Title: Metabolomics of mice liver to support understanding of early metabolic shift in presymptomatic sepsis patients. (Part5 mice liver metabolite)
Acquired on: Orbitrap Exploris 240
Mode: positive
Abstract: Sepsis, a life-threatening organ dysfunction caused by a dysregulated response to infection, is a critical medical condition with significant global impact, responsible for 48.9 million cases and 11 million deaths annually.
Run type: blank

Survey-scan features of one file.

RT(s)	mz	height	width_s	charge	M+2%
488	97.065	1.4e5	34	-	-
488	151.112	1.3e5	12	-	-
488	300.202	1.2e5	16	-	-
488	211.133	1.1e5	59	-	-
489	153.127	3.5e5	3	-	-
489	135.117	3.5e5	5	-	-
489	200.237	3.3e5	3	-	-
489	177.127	3.3e5	5	-	-
489	253.141	3.2e5	4	-	-
489	149.132	2.3e5	4	-	-
489	139.075	1.3e5	6	-	-
489	115.075	1.2e5	52	-	-
489	228.232	1.1e5	15	-	-
489	382.301	1.1e5	12	-	-
489	121.101	9.2e4	10	-	-
489	372.893	8.6e4	6	-	-
489	294.206	3.3e5	3	-	-
489	239.201	2.4e5	5	-	-
489	149.060	2.3e5	3	-	-
489	254.248	2.3e5	3	-	-
489	219.174	2.1e5	14	-	-
489	221.190	1.7e5	6	-	-
489	267.925	1.7e5	52	-	-
489	294.183	1.6e5	3	-	-
489	102.091	1.3e5	44	-	-
489	604.369	1.3e5	3	-	-
489	100.112	1.3e5	44	-	-
489	432.280	1.2e5	11	-	-
489	115.038	1.1e5	14	-	-
489	197.190	1.1e5	7	-	-
490	387.193	3.0e5	3	-	-
490	168.920	1.2e5	18	-	-
490	368.425	1.1e5	11	-	-
490	295.226	1.1e5	7	-	-
490	476.306	1.0e5	12	-	-
490	146.081	1.0e5	18	-	-
490	113.096	9.6e4	20	-	-
491	182.009	2.4e5	3	-	-
491	399.235	9.6e4	10	-	-
491	123.092	1.3e5	78	-	-
491	553.408	1.1e5	19	-	-
492	217.162	1.6e5	9	-	-
492	173.078	1.6e5	57	-	-
492	301.141	1.3e5	44	-	-
492	115.039	1.2e5	3	-	-
493	223.075	3.5e5	3	-	-
493	252.172	2.6e5	3	-	-
493	363.099	1.9e5	5	-	-
493	203.081	1.3e5	11	-	-
493	137.096	1.2e5	15	-	-
493	219.138	1.2e5	4	-	-
493	89.071	9.5e4	5	-	-
493	358.222	1.9e5	3	-	-
493	344.243	1.9e5	3	-	-
494	179.143	8.6e4	4	-	-
495	163.039	4.2e5	4	-	-
495	251.128	4.0e5	3	-	-
495	129.127	3.2e5	3	-	-
495	646.404	2.6e5	3	-	-
495	217.143	2.2e5	6	-	-
495	150.027	1.3e5	6	-	-
495	189.978	9.0e4	10	-	-
495	602.377	3.3e5	3	-	-
495	733.453	1.2e5	8	-	-
496	558.352	3.6e5	3	-	-
496	342.170	2.3e5	3	-	-
496	298.877	1.3e5	45	-	-
496	200.173	1.3e5	6	-	-
496	233.060	1.3e5	4	-	-
497	224.063	3.6e5	3	-	-
497	337.075	3.3e5	3	-	-
497	452.870	2.7e5	3	-	-
497	343.209	2.2e5	3	-	-
497	454.867	2.0e5	3	-	-
497	322.952	1.0e5	5	-	-
497	190.077	9.7e4	37	-	-
497	425.270	4.1e5	3	-	-
497	876.532	3.2e5	3	-	-
497	428.891	2.7e5	3	-	-
497	290.209	2.6e5	5	-	-
497	243.195	1.9e5	8	-	-
497	111.080	9.0e4	18	-	-
497	372.893	8.2e4	3	-	-
499	711.440	2.4e5	8	2	-
499	185.154	4.2e5	3	-	-
499	167.143	3.3e5	3	-	-
499	267.157	2.3e5	5	-	-
499	121.101	1.5e5	34	-	-
499	183.138	1.1e5	9	-	-
499	125.096	9.1e4	28	-	-
500	279.195	2.6e5	3	-	-
500	413.267	1.1e5	13	-	-
500	244.191	8.6e4	5	-	-
500	332.860	8.0e4	10	-	-
501	135.117	3.6e5	4	-	-
501	153.127	3.3e5	5	-	-
501	315.290	1.2e5	6	-	-
501	247.227	1.0e5	39	-	-
501	315.157	3.3e5	3	-	-
501	237.185	2.7e5	9	-	-
